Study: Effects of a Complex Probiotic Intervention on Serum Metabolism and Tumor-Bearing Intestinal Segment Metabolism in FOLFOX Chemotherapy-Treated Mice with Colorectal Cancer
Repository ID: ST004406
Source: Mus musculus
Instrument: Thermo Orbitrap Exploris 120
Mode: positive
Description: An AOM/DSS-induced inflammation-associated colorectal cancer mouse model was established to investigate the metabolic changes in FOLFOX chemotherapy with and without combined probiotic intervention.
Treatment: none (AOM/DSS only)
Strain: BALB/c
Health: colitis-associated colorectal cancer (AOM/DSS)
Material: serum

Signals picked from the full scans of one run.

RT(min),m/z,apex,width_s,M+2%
0.79,141.102,1.4e5,11,-
0.79,137.071,1.4e5,23,-
0.79,174.066,1.3e5,24,-
0.79,89.071,1.3e5,25,-
0.79,211.119,1.2e5,4,-
0.79,131.082,1.1e5,23,-
0.79,156.138,9.1e4,22,-
0.80,221.092,5.4e5,5,-
0.80,192.048,3.2e5,5,-
0.80,189.066,2.4e5,28,-
0.80,820.643,2.3e5,5,-
0.80,282.120,1.7e5,3,-
0.80,195.069,1.7e5,3,-
0.80,204.077,1.5e5,27,-
0.80,72.044,1.5e5,7,-
0.80,818.631,1.5e5,6,-
0.80,176.071,1.4e5,7,-
0.80,907.529,1.4e5,25,-
0.80,827.565,1.2e5,17,-
0.80,245.157,1.1e5,3,-
0.81,140.118,4.5e5,34,-
0.81,139.050,3.7e5,4,-
0.81,232.118,2.8e5,5,-
0.81,118.086,2.6e5,31,-
0.81,100.039,2.4e5,5,-
0.81,678.470,2.2e5,13,-
0.81,339.214,1.4e5,3,-
0.81,571.461,8.5e4,4,-
0.82,173.067,2.5e5,5,-
0.82,308.139,2.4e5,5,-
0.82,909.534,2.0e5,14,-
0.82,416.301,1.4e5,11,-
0.82,331.190,1.2e5,5,-
0.82,923.505,9.5e4,21,-
0.83,372.274,1.6e5,6,-
0.83,568.341,7.8e4,7,-
0.84,237.149,3.6e5,7,-
0.84,180.088,2.7e5,5,-
0.84,122.071,2.5e5,33,-
0.84,235.119,1.5e5,5,-
0.84,300.202,1.4e5,45,-
0.84,289.183,1.4e5,13,-
0.84,333.206,1.4e5,5,-
0.84,142.061,1.3e5,3,-
0.84,319.227,1.1e5,5,-
0.84,519.404,1.1e5,5,-
0.84,866.531,1.0e5,8,-
0.85,175.083,1.2e6,5,-
0.85,144.982,1.1e6,26,-
0.85,103.050,5.0e5,5,-
0.85,146.980,4.6e5,25,-
0.85,188.201,3.6e5,5,-
0.85,209.023,1.6e5,10,-
0.85,132.987,1.0e5,12,-
0.85,96.044,9.3e4,23,-
0.85,910.542,7.6e4,3,-
0.85,276.196,7.3e4,5,-
0.86,197.065,1.1e6,5,-
0.86,212.164,6.6e5,3,-
0.86,230.175,6.1e5,3,-
0.86,750.565,5.4e5,12,-
0.86,213.038,3.0e5,5,-
0.86,115.050,2.0e5,5,-
0.86,402.358,1.8e5,4,-
0.86,85.040,1.5e5,4,-
0.86,195.123,8.0e4,18,-
0.86,239.149,7.8e4,16,-
0.88,202.217,1.2e5,6,-
0.88,179.118,8.8e4,17,-
0.89,786.637,3.3e5,7,-
0.89,293.113,3.2e5,3,-
0.89,239.164,2.8e5,5,-
0.89,191.077,2.4e5,4,-
0.89,491.277,2.1e5,15,-
0.89,345.135,1.3e5,25,-
0.89,88.039,1.1e5,3,-
0.89,227.994,1.1e5,12,-
0.89,279.232,1.0e5,10,-
0.89,509.312,9.9e4,11,-
0.89,202.180,8.9e4,8,-
0.89,337.274,8.7e4,9,-
0.89,193.046,8.6e4,5,-
0.89,221.154,8.4e4,3,-
0.89,121.966,8.1e4,16,-
0.89,199.108,7.5e4,5,-
0.90,213.060,6.0e5,5,-
0.90,229.033,2.6e5,5,-
0.90,270.112,2.1e5,27,-
0.90,154.098,1.6e5,7,-
0.90,829.680,1.5e5,14,-
0.90,143.082,1.3e5,14,-
0.90,290.068,1.2e5,12,-
0.90,722.567,1.1e5,11,-
0.90,430.377,9.4e4,15,-
0.90,741.528,8.1e4,5,-
0.90,801.548,6.6e4,5,-
0.90,544.340,6.3e4,5,-
0.91,393.225,2.1e5,7,-
0.91,329.140,1.8e5,26,-
0.91,130.050,1.6e5,27,-
0.91,850.569,1.3e5,11,-
0.91,794.626,1.0e5,5,-
0.91,347.150,9.1e4,7,-
0.91,206.093,7.7e4,15,-
0.91,485.287,6.7e4,7,-
0.92,441.049,4.7e5,5,-
0.92,258.984,2.3e5,6,-
0.92,274.958,2.0e5,6,-
0.92,472.997,1.7e5,5,-
0.92,300.253,9.7e4,3,-
0.92,788.520,8.1e4,5,-
0.92,874.543,8.0e4,4,-
0.92,852.643,8.0e4,13,-
0.93,145.076,1.1e6,4,-
0.93,289.064,6.7e5,13,-
0.93,457.023,6.1e5,5,-
0.93,137.046,5.2e5,6,-
0.93,222.058,2.3e5,6,-
0.93,650.440,1.6e5,17,-
0.93,125.107,7.0e4,3,-
0.94,130.159,7.3e5,5,-
0.94,601.278,8.4e4,15,-
0.95,150.113,1.6e6,4,-
0.95,126.055,1.4e5,57,-
0.95,139.042,1.4e5,5,-
0.95,246.134,9.3e4,8,-
0.95,180.102,9.0e4,5,-
0.95,636.315,9.0e4,17,-
0.95,88.112,7.2e4,11,-
0.95,794.611,6.9e4,5,-
0.96,596.416,1.3e5,16,-
0.96,185.071,7.9e4,5,-
0.97,321.060,6.6e5,6,-
0.97,283.104,6.3e5,5,-
0.97,305.085,4.0e5,5,-
0.97,103.039,1.9e5,27,-
0.97,310.222,1.1e5,3,-
0.99,151.061,9.8e5,6,-
0.99,140.002,7.0e5,24,-
0.99,138.055,4.1e5,5,-
0.99,186.076,3.9e5,5,-
0.99,90.055,3.3e5,30,-
0.99,98.071,1.5e5,43,-
0.99,184.003,1.5e5,19,-
0.99,226.069,9.9e4,3,-
0.99,179.074,8.9e4,11,-
0.99,884.567,6.6e4,9,-
1.00,120.066,9.6e5,30,-
1.00,114.091,6.4e5,8,-
1.00,181.028,3.9e5,22,-
1.00,98.060,8.0e4,7,-
1.00,759.224,7.1e4,5,-
1.01,122.081,6.0e5,33,-
1.01,482.405,2.0e5,49,-
1.01,139.915,1.8e5,9,-
1.01,453.343,1.1e5,9,-
1.01,777.614,8.1e4,5,-
1.01,106.032,7.7e4,13,-
1.01,585.476,7.2e4,13,-
1.01,117.066,7.1e4,4,-
1.01,824.657,5.7e4,7,-
1.02,139.050,1.8e6,2,-
1.02,158.012,2.5e5,22,-
1.02,517.204,1.9e5,4,-
1.02,757.591,1.5e5,13,-
1.02,212.164,7.2e4,9,-
1.02,613.183,6.5e4,11,-
1.02,124.024,5.4e4,5,-
1.03,176.071,2.9e6,5,-
1.03,512.467,4.0e5,13,-
1.03,257.090,3.7e5,8,-
1.03,375.130,2.2e5,7,-
1.03,158.973,1.7e5,11,-
1.03,217.097,1.4e5,5,-
1.03,204.066,1.0e5,3,-
1.03,142.035,9.0e4,11,-
1.03,251.103,9.0e4,8,-
1.03,992.671,8.8e4,4,-
1.03,910.542,6.9e4,3,-
1.03,659.514,6.7e4,6,-
1.03,230.175,6.6e4,7,-
1.03,603.535,6.3e4,8,-
1.03,629.503,5.3e4,5,-
1.04,184.064,2.8e6,5,5
1.04,222.020,5.4e5,6,-
1.04,233.092,4.9e5,13,-
1.04,273.064,4.0e5,7,-
1.04,206.046,4.0e5,6,-
1.04,206.081,3.1e5,5,-
1.04,234.101,2.2e5,5,-
1.04,469.208,1.7e5,4,-
1.04,418.165,1.3e5,3,-
1.04,174.055,1.2e5,19,-
1.04,107.967,1.2e5,15,-
1.04,236.105,9.9e4,5,-
1.04,905.592,9.2e4,19,-
1.04,918.569,6.4e4,8,-
1.04,371.228,6.3e4,8,-
1.05,160.060,4.6e5,31,-
1.05,199.001,4.3e5,29,-
